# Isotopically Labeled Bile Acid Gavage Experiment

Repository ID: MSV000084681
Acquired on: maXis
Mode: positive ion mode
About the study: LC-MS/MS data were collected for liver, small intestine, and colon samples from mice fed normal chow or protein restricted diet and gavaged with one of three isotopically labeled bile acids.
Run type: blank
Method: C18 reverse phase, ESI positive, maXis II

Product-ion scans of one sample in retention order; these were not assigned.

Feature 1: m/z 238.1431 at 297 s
95.0871 5
109.0639 8
120.0933 6
136.1149 21
148.0723 11
178.1234 100
238.1413 9

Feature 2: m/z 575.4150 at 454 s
123.0798 2
137.0587 3
165.0525 2
184.0750 2
253.1049 2
304.9222 3
445.2538 2
575.4123 100

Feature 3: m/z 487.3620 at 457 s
128.9550 4
158.9660 3
216.9275 3
263.0486 21
264.0493 4
267.1158 4
319.1123 21
320.1155 8
375.1708 31
376.1711 10
431.2316 3
487.3602 100

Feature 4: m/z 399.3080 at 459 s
86.0960 3
98.9864 3
115.9594 2
123.0787 2
124.9986 4
139.0102 3
163.0168 12
166.0619 3
180.9556 3
181.0246 3
184.0741 4
216.9241 2
313.2073 2
319.1957 9
320.1976 4
321.2142 4
331.2175 3
337.2022 21
339.2226 7
355.2177 5
357.2255 3
399.3083 100

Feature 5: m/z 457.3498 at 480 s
457.3495 100

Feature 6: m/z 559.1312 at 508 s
123.0419 2
177.0932 1
225.0534 1
226.9536 4
354.9847 2
559.1301 100

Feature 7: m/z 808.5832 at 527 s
86.0972 5
125.0008 2
146.9827 25
184.0739 100
185.0767 6
226.9542 2
601.5200 2
603.5372 3
622.4927 3
623.5038 9
624.5087 5
625.5162 10
626.5225 3
627.5351 3
746.4794 2
747.4932 8
748.4963 4
749.5083 9
750.5132 5
805.5527 2
806.5686 19
808.5831 15

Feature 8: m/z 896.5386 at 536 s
86.0966 10
146.9582 3
146.9827 19
158.9668 4
200.9520 3
226.9494 10
352.9190 3
478.3323 4
513.2379 3
550.3266 3
556.8718 3
623.5020 8
624.5046 3
645.4872 42
646.4880 20
647.4909 4
769.4762 54
770.4819 25
771.4857 8
828.5482 100
829.5530 58
830.5564 14

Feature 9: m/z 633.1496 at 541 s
95.0503 1
123.0424 1
158.9657 2
226.9513 4
294.8661 2
355.0811 1
357.0675 2
633.1500 100

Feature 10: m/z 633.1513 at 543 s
137.0629 3
158.9661 8
200.9557 3
226.8712 2
226.9502 9
291.9036 2
294.8651 3
311.1489 2
630.3212 2
630.4808 2
630.5406 2
631.3267 3
633.1485 100

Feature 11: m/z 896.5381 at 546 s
86.0969 5
146.9815 14
158.9612 3
226.9521 5
352.9102 6
420.8818 3
513.2363 5
623.4987 6
624.8635 3
645.4863 33
646.4866 16
647.4933 4
723.4851 3
769.4834 36
770.4811 21
771.4820 4
828.5505 100
829.5524 52
830.5541 11
831.5551 3
832.5810 5
836.5276 4

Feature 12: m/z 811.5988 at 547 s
86.0967 2
125.0001 2
146.9823 6
164.0083 2
184.0735 100
185.0771 15
186.0767 5
603.5369 2
604.5414 1
625.5153 5
626.5239 2
627.5280 1
673.5167 3
674.5237 1
749.5104 4
750.5134 2
771.4996 1
807.5677 1
808.5784 13
809.5862 5
811.6009 1

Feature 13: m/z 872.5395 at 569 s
86.0968 6
146.9822 36
200.9518 5
226.9544 4
313.2732 3
336.9263 3
599.5135 8
600.5040 4
621.4885 50
622.4898 20
623.4945 6
625.5234 5
745.4796 42
746.4780 22
747.4875 6
749.5148 4
804.5535 100
805.5552 54
806.5627 16
807.5587 4
808.5822 12
809.5829 5

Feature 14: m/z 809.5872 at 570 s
86.0972 3
124.9997 2
146.9819 12
184.0738 100
185.0768 7
601.5135 1
603.5339 3
604.5386 1
622.4921 3
623.4964 5
624.4989 2
625.5159 7
626.5193 3
746.4832 1
747.4891 4
748.4973 1
749.5101 6
750.5114 3
805.5518 1
806.5682 10
807.5698 6
809.5853 6

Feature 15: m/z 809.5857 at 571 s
86.0970 2
125.0014 1
146.9823 11
184.0736 100
185.0774 5
186.0792 1
603.5334 2
604.5368 1
621.4838 1
622.4901 3
623.4971 5
624.4982 1
625.5179 5
626.5208 2
746.4796 1
747.4861 3
748.4934 2
749.5090 4
750.5135 2
806.5641 9
807.5690 4
809.5876 6

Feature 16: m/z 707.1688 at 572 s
86.0962 1
90.9778 2
124.9992 2
158.9659 3
165.0878 2
174.9536 2
184.0737 24
184.8905 1
185.0764 3
200.9526 8
216.9246 3
226.9535 3
237.1148 2
283.1167 1
295.1527 2
336.9223 2
355.0735 1
356.0710 1
643.5269 6
704.5534 1
707.1689 100

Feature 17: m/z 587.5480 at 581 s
90.9769 2
123.0430 1
158.9671 2
193.0912 1
197.0764 1
200.9550 4
209.0869 1
216.9240 2
226.9519 2
235.0938 1
252.8776 1
296.1562 1
585.3036 1
585.4390 1
585.4872 2
587.5486 100

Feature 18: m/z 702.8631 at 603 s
90.9786 6
107.9669 3
123.0437 5
137.0557 2
158.9654 22
181.0858 3
184.0714 7
197.0765 3
200.9531 7
208.8813 2
216.9226 5
221.1152 3
226.9516 100
227.9557 8
291.9061 3
294.8625 2
294.9387 5
362.9253 11
363.9272 3
430.9091 9
645.3737 3
671.4128 3

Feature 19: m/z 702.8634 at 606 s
90.9769 5
132.9871 2
158.9631 24
179.0703 2
184.0725 4
195.0983 4
200.9533 14
216.9235 4
218.9165 3
221.1158 2
226.9524 100
227.9541 4
237.1115 2
291.9047 3
294.8631 3
294.9412 6
362.9271 20
430.9134 7
531.4769 2
547.9034 2
669.4566 2
701.3498 2

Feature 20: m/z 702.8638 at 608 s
90.9762 7
123.0424 3
158.9646 17
163.0006 2
163.0720 2
175.0306 2
181.0821 2
184.0723 3
193.0811 2
197.0798 3
200.9552 7
216.9221 6
221.1101 2
226.9523 100
232.9096 2
294.9420 4
326.9003 2
336.9276 2
362.9287 13
430.9128 7
669.4725 2
699.4797 2

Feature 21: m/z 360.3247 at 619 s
90.9767 100
158.9642 38
226.9515 16

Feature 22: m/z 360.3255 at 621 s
90.9768 100
158.9643 62
163.0753 4
226.9522 27

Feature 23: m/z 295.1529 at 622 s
90.9771 100
123.0384 4
158.9649 51
179.0664 22
221.1152 7
226.9527 8
235.0969 5
235.1298 14
237.1112 20
295.1550 8

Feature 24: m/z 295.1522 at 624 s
90.9771 100
123.0417 7
158.9642 35
165.0556 4
179.0675 17
181.0860 4
195.1034 5
226.9513 10
235.0963 6
237.1105 17
238.1119 4
254.2856 5
293.1372 4
295.1553 5

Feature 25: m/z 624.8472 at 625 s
80.9486 5
90.9778 6
123.0426 4
132.9873 3
158.9646 22
200.9522 15
216.9231 24
218.9199 5
223.0893 2
226.9507 41
331.9541 4
354.8954 3
362.9277 2
393.9738 3
455.9843 2
476.0005 4
477.9846 4
540.0035 12
558.0217 5
621.4197 3
622.0280 100
623.0348 17

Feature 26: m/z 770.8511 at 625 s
90.9759 4
158.9648 24
184.0728 12
195.0039 4
200.9525 12
205.0491 2
216.9221 9
218.9184 3
223.0961 3
226.9517 100
227.9519 3
228.9624 2
294.9403 5
298.9673 4
311.2538 2
339.2842 2
341.3009 4
362.9259 27
430.9122 12
431.2180 2
459.2451 5
627.5341 6

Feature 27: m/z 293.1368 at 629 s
90.9771 100
158.9635 28
179.0656 6
179.1075 3
226.9512 8
235.0968 8
237.1072 15
291.1541 3

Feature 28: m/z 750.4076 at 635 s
158.9642 2
200.9541 1
216.9238 3
218.9213 1
226.9509 7
336.9238 1
571.4783 1
693.3481 2
709.3793 100
710.3828 44
711.3782 54
712.3811 20
713.3832 3

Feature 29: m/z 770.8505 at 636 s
90.9759 3
158.9650 19
161.0207 2
162.9978 2
184.0736 8
197.0811 2
200.9506 5
216.9177 2
226.9514 100
227.9558 5
235.1291 3
237.1087 4
294.9378 8
298.9704 2
362.9256 23
363.9336 2
430.9113 17
431.2255 2
437.1914 3
459.2482 2
498.8997 3
627.5308 3

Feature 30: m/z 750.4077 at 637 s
158.9657 2
200.9538 2
216.9226 4
218.9214 2
226.9516 6
336.9280 1
352.8994 1
693.3458 1
695.3520 2
709.3808 100
710.3838 46
711.3805 51
712.3815 18
713.3824 3

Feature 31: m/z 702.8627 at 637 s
90.9775 7
158.9642 25
159.0393 2
179.0660 2
200.9525 5
216.9212 3
218.9143 2
226.9515 100
227.9581 2
237.1107 1
294.9396 5
311.1515 2
362.9256 15
368.8881 1
430.9149 4

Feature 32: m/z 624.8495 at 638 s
90.9782 13
123.0428 4
158.9642 26
181.0822 3
195.0987 3
200.9538 19
209.0785 3
211.0948 3
216.9221 44
218.9185 9
226.9519 60
227.9542 4
335.1842 3
352.9015 6
393.9721 4
415.9789 3
455.9860 3
477.9840 7
540.0038 11
558.0277 6
622.0289 100
623.0321 20

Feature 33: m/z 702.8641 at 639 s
90.9767 6
123.0424 1
158.9638 27
197.0805 1
200.9525 3
216.9226 3
221.1145 1
226.9520 100
227.9539 4
228.9577 2
237.1106 1
294.9363 7
295.9476 1
362.9261 14
363.9312 1
430.9145 7

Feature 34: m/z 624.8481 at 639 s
90.9771 5
137.0572 3
158.9642 30
195.1033 2
200.9531 18
216.9238 30
218.9198 11
226.9517 44
227.9527 2
237.1089 4
283.1106 2
331.9517 3
336.9328 3
352.8968 8
415.9692 3
475.9972 2
477.9868 5
540.0093 17
621.4231 2
622.0306 100
622.6151 3
623.0361 22

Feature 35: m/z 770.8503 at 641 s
90.9765 4
123.0416 4
158.9637 21
181.0834 2
184.0742 5
193.0824 2
195.0021 2
200.9522 5
209.0797 2
216.9234 5
226.9515 100
227.9559 3
228.9581 2
294.9413 6
336.9236 2
362.9254 21
378.9192 2
430.9129 13
431.9156 2
437.1945 5
459.2477 3
711.6176 2

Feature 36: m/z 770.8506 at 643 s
90.9766 5
158.9642 18
159.9651 2
164.0829 1
184.0719 4
200.9543 6
216.9194 2
226.9521 100
227.9548 3
228.9561 3
232.9122 1
237.1127 1
294.9387 6
298.9701 2
336.9288 2
352.8976 2
362.9253 28
363.9264 1
430.9126 13
459.2571 2
498.9018 3
627.5302 1

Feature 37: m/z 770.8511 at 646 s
90.9772 3
123.0403 2
158.9644 18
159.9685 2
184.0735 5
193.0859 1
194.9999 2
195.0979 2
200.9522 4
216.9211 5
223.0941 1
226.9519 100
227.9538 2
228.9585 2
237.1135 3
294.9380 7
362.9270 21
430.9149 12
431.9240 1
437.2003 2
498.9004 2
627.5347 2

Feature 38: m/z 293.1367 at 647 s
90.9773 100
123.0397 4
158.9649 45
179.0686 12
179.1039 5
226.9540 8
235.0944 14
235.1334 8
237.1106 22
274.2031 4
291.1588 7
293.1379 5

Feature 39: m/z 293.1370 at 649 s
90.9770 100
158.9634 33
163.0742 6
179.0681 11
195.0972 5
226.9510 10
235.0934 5
237.1099 12
291.1302 4
293.1357 10

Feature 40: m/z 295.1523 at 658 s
90.9771 100
109.1010 3
123.0423 5
158.9648 31
179.0689 17
181.0834 2
226.9530 9
227.0284 3
235.0952 3
237.1091 13
238.1166 2
293.1332 3
293.1771 4
295.1544 3

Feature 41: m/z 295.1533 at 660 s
90.9773 100
123.0423 2
123.0803 2
158.9644 29
179.0684 11
180.0716 3
205.0834 3
223.0959 3
226.9518 8
235.0936 4
237.1109 13
293.1383 4
293.1746 3

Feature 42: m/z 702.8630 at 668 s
90.9775 6
158.9641 25
200.9513 2
226.9516 100
227.9545 4
228.9516 1
294.9375 6
298.9715 1
362.9257 13
430.9122 5

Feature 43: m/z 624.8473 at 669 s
90.9770 17
123.0412 4
137.0555 3
158.9644 24
177.0867 4
181.0867 4
200.9534 18
209.0782 3
216.9230 35
218.9194 18
223.0922 3
226.9516 67
237.1096 3
238.9851 3
294.9377 4
336.9256 5
352.8936 7
477.9932 3
540.0115 13
558.0211 4
622.0292 100
623.0311 14

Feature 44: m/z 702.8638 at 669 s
90.9763 4
158.9644 24
200.9526 1
216.9253 1
226.9518 100
227.9556 5
294.9416 4
362.9260 12
430.9150 5

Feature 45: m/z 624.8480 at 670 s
90.9774 15
123.0401 5
125.9910 3
158.9640 29
159.0419 3
175.0344 3
181.0864 3
200.9536 18
216.9238 39
218.9192 8
226.9524 77
336.9260 2
352.9005 4
393.9673 4
420.8862 2
455.9870 4
475.9892 4
477.9890 4
540.0066 8
621.4420 4
622.0282 100
623.0322 22

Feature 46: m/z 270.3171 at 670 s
109.0663 5
186.2226 45
270.3169 100

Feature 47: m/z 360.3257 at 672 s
90.9771 100
123.0391 4
158.9642 55
226.9519 12

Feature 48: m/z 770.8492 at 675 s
90.9780 3
137.0573 1
158.9643 14
200.9520 2
216.9220 1
226.9520 100
227.9562 4
230.9859 1
267.1166 1
287.0875 1
294.9366 3
298.9696 1
311.1474 1
336.9241 1
362.9268 19
430.9126 11
431.9180 2
498.9010 1
685.4328 1

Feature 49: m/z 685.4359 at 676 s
226.9524 1
685.4355 100

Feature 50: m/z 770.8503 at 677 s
90.9773 4
132.9874 1
158.9643 19
200.9534 2
216.9259 1
226.9516 100
227.9554 5
294.9386 6
298.9757 2
362.9257 20
363.9316 1
430.9142 11
437.1921 2
498.9034 2

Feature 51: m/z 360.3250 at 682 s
90.9766 100
123.0420 5
125.0208 4
158.9636 51
226.9516 20

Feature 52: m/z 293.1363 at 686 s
90.9767 100
123.0421 4
158.9640 23
165.0504 2
179.0696 11
226.9503 6
235.0938 7
235.1299 4
237.1102 8
291.1195 2
291.1515 5

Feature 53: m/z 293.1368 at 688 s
90.9770 100
136.0898 3
158.9650 33
179.0690 14
226.9499 8
235.0965 4
237.1076 10
291.1620 5

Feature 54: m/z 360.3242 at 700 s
90.9771 100
158.9642 68
226.9522 26

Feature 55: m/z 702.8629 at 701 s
90.9769 6
158.9641 22
159.9675 1
226.9515 100
227.9554 3
228.9581 1
294.9395 8
362.9254 14
363.9269 1
430.9136 8

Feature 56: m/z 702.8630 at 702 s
90.9765 6
123.0418 1
158.9642 28
226.9517 100
227.9568 4
294.9398 6
362.9257 13
363.9290 1
430.9121 5

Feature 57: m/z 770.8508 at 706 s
90.9766 5
123.0418 1
158.9640 17
195.0986 1
200.9543 2
226.9516 100
227.9562 4
228.9548 1
237.1113 1
294.9395 7
298.9745 1
362.9266 24
363.9311 1
430.9121 16
437.1870 1
498.9009 2

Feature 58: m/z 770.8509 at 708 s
90.9769 4
158.9639 18
216.9228 1
226.9521 100
227.9541 3
228.9552 1
294.9380 8
298.9748 1
362.9277 24
363.9354 2
430.9143 13
437.1952 1
498.8990 3

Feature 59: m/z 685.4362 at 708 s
90.9779 5
123.0435 9
132.9877 5
158.9638 13
165.0490 4
175.0357 6
181.0825 7
195.0996 10
197.0803 7
200.9522 7
209.0808 4
216.9263 5
218.9214 5
223.0921 3
226.9519 30
267.1182 4
311.1456 3
362.9191 4
437.1892 3
438.1909 3
683.6272 7
685.4364 100

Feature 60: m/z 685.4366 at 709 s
90.9776 9
123.0427 7
132.9861 4
137.0580 4
158.9631 8
162.9991 4
181.0849 5
200.9528 4
209.0756 4
216.9224 6
218.9205 3
223.0902 3
224.1023 3
226.9511 49
253.1052 4
269.1360 3
295.1530 3
336.9220 3
437.1916 3
683.4321 3
683.6283 8
685.4349 100

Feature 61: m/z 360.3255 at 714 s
90.9773 100
156.9850 3
158.9643 58
226.9533 32
293.1379 3
295.1158 3

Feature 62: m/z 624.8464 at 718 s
80.9466 3
90.9758 8
123.0414 4
158.9646 43
197.0763 3
200.9525 24
216.9230 36
217.0816 3
218.9198 6
226.9512 67
237.1091 3
331.9528 3
336.9260 4
352.8996 6
393.9707 3
477.9914 3
540.0038 9
541.0046 3
558.0197 4
621.4105 3
622.0305 100
623.0306 19

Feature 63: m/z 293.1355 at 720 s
90.9766 100
123.0431 4
158.9638 35
179.0698 11
226.9530 8
235.0925 2
235.1292 2
237.1105 5

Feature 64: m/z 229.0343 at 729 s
90.9770 6
121.9664 2
131.9629 1
135.9815 1
144.9828 7
146.9807 3
162.9931 100
163.9955 4
164.9915 57
165.9950 2
172.9888 37
173.9932 2
174.9869 21
227.0347 2
229.0350 1
